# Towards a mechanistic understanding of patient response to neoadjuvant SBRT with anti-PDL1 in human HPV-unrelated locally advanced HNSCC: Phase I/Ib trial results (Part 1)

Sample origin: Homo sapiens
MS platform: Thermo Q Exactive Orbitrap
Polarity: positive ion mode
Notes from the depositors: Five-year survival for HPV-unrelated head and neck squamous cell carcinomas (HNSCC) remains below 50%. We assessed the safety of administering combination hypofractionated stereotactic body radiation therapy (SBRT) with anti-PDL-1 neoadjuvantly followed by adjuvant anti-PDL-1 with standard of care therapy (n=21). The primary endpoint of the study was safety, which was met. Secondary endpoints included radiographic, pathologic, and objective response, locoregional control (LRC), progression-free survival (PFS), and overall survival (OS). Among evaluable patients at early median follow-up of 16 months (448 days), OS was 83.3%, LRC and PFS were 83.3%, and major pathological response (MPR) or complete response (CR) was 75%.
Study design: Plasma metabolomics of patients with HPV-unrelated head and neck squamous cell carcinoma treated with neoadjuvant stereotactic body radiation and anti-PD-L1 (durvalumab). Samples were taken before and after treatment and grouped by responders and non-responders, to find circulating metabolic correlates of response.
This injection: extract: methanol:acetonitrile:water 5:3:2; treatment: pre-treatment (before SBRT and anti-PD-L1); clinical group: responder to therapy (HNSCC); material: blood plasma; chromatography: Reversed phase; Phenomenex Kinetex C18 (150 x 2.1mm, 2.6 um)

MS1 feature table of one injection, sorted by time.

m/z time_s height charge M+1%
153.055 56 4.5e4 - -
75.056 57 2.2e5 - -
333.118 57 2.8e4 - -
116.043 57 3.1e4 - -
85.040 57 3.1e4 - -
148.097 57 2.7e4 - -
99.513 57 6.6e4 - -
221.117 57 3.2e4 - -
348.014 57 3.2e4 - -
508.188 58 2.1e5 1 39
137.987 58 2.0e5 - -
223.988 58 1.2e5 - -
435.170 58 8.7e4 - -
112.018 58 7.8e4 - -
129.074 58 5.0e4 - -
196.097 58 4.5e4 - -
150.091 58 3.7e4 - -
91.028 58 3.3e4 - -
101.035 58 3.2e4 - -
162.058 58 3.1e4 - -
374.097 58 3.1e4 - -
762.178 58 3.0e4 - -
167.081 58 3.0e4 - -
146.961 58 3.8e4 - -
153.033 58 4.6e4 - -
161.969 58 3.4e4 - -
128.082 58 3.3e4 - -
171.065 58 2.8e4 - -
129.091 58 2.8e4 - -
201.148 58 2.7e4 - -
262.038 59 6.0e4 - -
411.093 59 4.1e4 - -
145.041 59 3.1e4 - -
81.034 59 3.4e4 - -
121.040 60 3.1e4 - -
174.957 60 2.9e4 - -
143.040 60 2.3e5 - -
120.024 60 1.5e5 - -
184.985 60 1.3e5 - -
123.041 60 1.1e5 - -
135.003 60 9.5e4 - -
156.042 60 7.6e4 - -
102.536 60 7.0e4 - -
226.084 60 5.5e4 - -
120.981 60 2.4e4 - -
218.139 61 2.5e5 - -
122.547 61 1.3e5 - -
153.998 61 1.3e5 - -
145.035 61 1.1e5 - -
140.071 61 9.9e4 - -
139.988 61 8.7e4 - -
208.039 61 6.5e4 - -
95.044 61 4.4e4 - -
137.071 61 3.6e4 - -
82.066 61 3.1e4 - -
269.247 61 3.0e4 - -
167.081 61 3.0e4 - -
150.055 61 2.6e4 - -
205.086 61 6.6e4 - -
198.992 61 3.3e4 - -
212.092 61 3.2e4 - -
159.065 61 3.0e4 - -
429.088 61 3.0e4 - -
203.048 62 7.9e4 - -
271.036 62 5.6e4 - -
297.242 62 3.3e4 - -
594.157 62 3.2e4 - -
253.216 62 3.1e4 - -
263.149 62 2.8e4 - -
195.102 62 2.7e4 - -
176.013 62 1.2e5 - -
337.074 62 4.9e4 - -
182.092 62 3.8e4 - -
181.993 62 3.7e4 - -
157.988 62 2.6e4 - -
227.022 62 2.6e4 - -
129.055 63 1.9e5 - -
111.092 63 4.4e4 - -
178.991 63 4.0e4 - -
97.065 63 3.1e4 - -
193.122 63 2.5e4 - -
156.991 63 6.5e4 - -
122.019 63 4.3e4 - -
150.027 64 3.1e4 - -
183.113 64 3.1e4 - -
203.066 65 3.0e4 - -
109.065 65 2.3e4 - -
120.981 66 2.4e4 - -
130.008 67 1.8e5 - -
148.018 67 1.7e5 - -
308.091 67 6.2e4 - -
150.014 67 5.2e4 - -
115.964 67 5.2e4 - -
322.077 67 4.5e4 - -
231.061 67 4.3e4 - -
154.967 67 4.2e4 - -
70.030 67 4.0e4 - -
172.018 67 3.7e4 - -
100.012 67 3.3e4 - -
197.992 67 2.9e4 - -
203.052 67 2.9e4 - -
102.013 67 2.9e4 - -
166.943 67 2.9e4 - -
197.117 67 2.7e4 - -
305.178 67 2.4e4 - -
168.055 67 2.4e4 - -
120.066 67 2.8e4 - -
168.016 68 3.9e4 - -
155.974 68 3.3e4 - -
94.046 68 2.5e5 - -
111.021 68 1.8e5 - -
195.993 68 1.2e5 - -
227.982 68 7.1e4 - -
111.519 68 6.7e4 - -
144.982 68 6.4e4 - -
173.030 68 5.2e4 - -
199.029 68 5.1e4 - -
94.546 68 3.3e4 - -
158.003 69 2.8e5 - -
91.028 69 3.9e4 - -
539.145 69 3.6e4 - -
152.036 69 3.4e4 - -
179.107 69 2.9e4 - -
116.043 69 2.8e4 - -
88.024 69 1.0e5 - -
140.034 70 3.7e4 - -
221.117 70 2.8e4 - -
595.135 70 2.7e4 - -
125.043 70 2.6e4 - -
171.034 70 7.8e4 - -
118.065 70 4.4e4 - -
133.101 70 2.8e4 - -
217.107 70 2.6e4 - -
169.097 70 2.9e4 - -
82.538 71 1.2e5 - -
211.133 71 2.7e4 - -
237.221 71 2.6e4 - -
195.102 72 3.3e4 - -
167.081 72 2.9e4 - -
163.112 72 2.8e4 - -
127.075 73 8.2e4 - -
199.169 73 7.4e4 - -
510.185 73 4.4e4 - -
316.095 73 3.9e4 - -
374.097 73 3.8e4 - -
357.066 73 3.1e4 - -
667.176 73 3.1e4 - -
613.162 73 3.1e4 - -
148.060 73 3.0e4 - -
165.091 73 2.9e4 - -
197.992 73 2.9e4 - -
126.046 73 2.8e4 - -
156.966 73 4.0e4 - -
193.122 73 3.5e4 - -
117.074 73 2.9e4 - -
162.998 74 4.5e4 - -
204.967 75 5.0e4 - -
85.040 75 3.4e4 - -
94.066 75 3.2e4 - -
186.956 75 2.0e5 - -
81.521 75 1.3e5 - -
126.972 75 7.5e4 - -
261.039 75 5.9e4 - -
584.205 75 5.8e4 - -
215.043 75 5.5e4 - -
102.971 75 5.0e4 - -
241.104 75 4.4e4 - -
299.258 75 4.4e4 - -
162.007 75 4.3e4 - -
185.081 75 4.1e4 - -
140.082 75 3.9e4 - -
145.041 75 3.3e4 - -
150.091 75 3.0e4 - -
113.964 75 2.8e5 - -
151.035 75 2.8e5 - -
200.972 75 2.2e5 - -
176.972 75 2.2e5 - -
171.993 75 2.2e5 - -
139.982 75 2.2e5 - -
323.980 75 2.1e5 - -
99.056 75 1.6e5 - -
148.977 75 1.5e5 - -
159.969 75 1.5e5 - -
125.071 75 1.4e5 - -
360.150 75 1.2e5 - -
221.051 75 1.2e5 - -
227.200 75 1.2e5 - -
149.060 75 1.1e5 - -
131.974 75 9.9e4 - -
209.092 75 9.6e4 - -
324.217 75 8.8e4 - -
276.004 75 8.5e4 - -
130.966 75 8.4e4 - -
583.207 75 8.4e4 - -
181.988 75 8.2e4 - -
656.225 75 7.8e4 1 67
309.986 75 7.4e4 - -
139.018 75 7.2e4 - -
185.023 75 7.2e4 - -
97.992 75 7.0e4 - -
